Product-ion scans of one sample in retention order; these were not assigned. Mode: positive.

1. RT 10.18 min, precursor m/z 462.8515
strong (>30%): 90.9784 158.9656 226.9545
medium (5-30%): 159.9708 190.9161 227.9537 256.9619 294.9456 368.9676
weak (<5%): 184.9780 221.1055 258.9012 259.0154 263.9544 327.8755 461.3411

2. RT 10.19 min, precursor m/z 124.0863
strong (>30%): 124.0880
weak (<5%): 83.0611

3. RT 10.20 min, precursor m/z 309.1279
strong (>30%): 172.9771 226.9529
medium (5-30%): 90.9774 143.0860 166.0097 175.0363 189.9791 237.1106 240.9095 244.0775 251.1672 271.1289 307.2307

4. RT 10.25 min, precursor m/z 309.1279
strong (>30%): 309.1317
medium (5-30%): 106.9521 126.9326 175.0364 241.0443 290.1576 307.1576
weak (<5%): 250.1152

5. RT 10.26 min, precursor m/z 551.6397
strong (>30%): 551.6330
medium (5-30%): 216.9283 296.3320 298.3495 299.3575 536.4227
weak (<5%): 124.0929 229.9614 243.9462 266.2872 279.0124 282.9847 288.0398 312.9772 334.8636 397.2751 413.2158 468.8690 510.9998 525.9221 526.4307 549.3388

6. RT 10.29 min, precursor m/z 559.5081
strong (>30%): 90.9772 158.9668 216.9301 226.9545 422.9567 488.9823
medium (5-30%): 89.0597 104.9923 156.0833 227.9588 284.9124 352.8970 354.0595 354.8923 367.4454 420.9013 421.1428 421.8969 423.1891 478.9505 490.9784 557.3499

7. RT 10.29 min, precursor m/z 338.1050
strong (>30%): 132.9821 137.1292 149.0669 172.9774 175.0424 200.0315 200.9537 203.0324 218.9195 238.0977 269.0102 270.9736 271.0117 273.1430 296.3282 302.8083 324.2523 336.2132

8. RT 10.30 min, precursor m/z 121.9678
strong (>30%): 121.9678
medium (5-30%): 121.9284 122.0996
weak (<5%): 121.0801

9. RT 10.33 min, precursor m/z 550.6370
strong (>30%): 550.6301
medium (5-30%): 298.3496
weak (<5%): 90.9795 134.9987 140.0710 145.9982 153.1237 158.9669 216.9189 226.9549 243.9391 270.9870 281.9992 297.3399 299.3666 303.9606 343.9908 483.0007 493.9591 547.3587 548.6227 548.9730

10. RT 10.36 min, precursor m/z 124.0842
strong (>30%): 107.0600

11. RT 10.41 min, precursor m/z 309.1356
strong (>30%): 90.9782 169.7933 268.9642 307.1541
medium (5-30%): 123.0854 172.9834 175.0417 177.1669 179.0703 196.0984 242.9262 252.1694 262.8930 270.2828 302.7021 307.2036

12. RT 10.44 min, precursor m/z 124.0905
strong (>30%): 124.0881
weak (<5%): 83.0609

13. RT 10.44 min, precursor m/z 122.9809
strong (>30%): 83.0586 98.9496 100.9484

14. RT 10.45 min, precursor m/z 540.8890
strong (>30%): 282.2813 283.2885
medium (5-30%): 146.9879 158.9614 200.9538 205.0334 226.9498 228.0995 268.9712 270.9810 281.2995 299.3102 300.3073 311.3178 336.9319 337.9223 401.9471 537.5464 538.3572 538.5409 539.2773
weak (<5%): 89.0613

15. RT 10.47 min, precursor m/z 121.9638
strong (>30%): 121.9669
medium (5-30%): 120.9720 122.0739 122.1010

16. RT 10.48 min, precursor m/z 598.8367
strong (>30%): 90.9781 226.9540 294.9384 362.9272
medium (5-30%): 152.0331 158.9675 182.9922 227.9488 282.2801 296.9226 315.0163 335.0591 368.9586 388.0010 431.2866 463.8604 465.0432 465.1441 506.6007 530.9037 582.9163 596.3772

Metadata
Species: Homo sapiens
MS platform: impact
Preparation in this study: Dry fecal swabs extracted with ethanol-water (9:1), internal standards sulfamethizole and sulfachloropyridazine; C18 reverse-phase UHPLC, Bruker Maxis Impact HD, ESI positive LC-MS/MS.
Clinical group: healthy
Method: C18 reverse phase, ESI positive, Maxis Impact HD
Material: feces
Extract: ethanol-water (9:1)
Time: day 6
Title: Malawi Legume Study
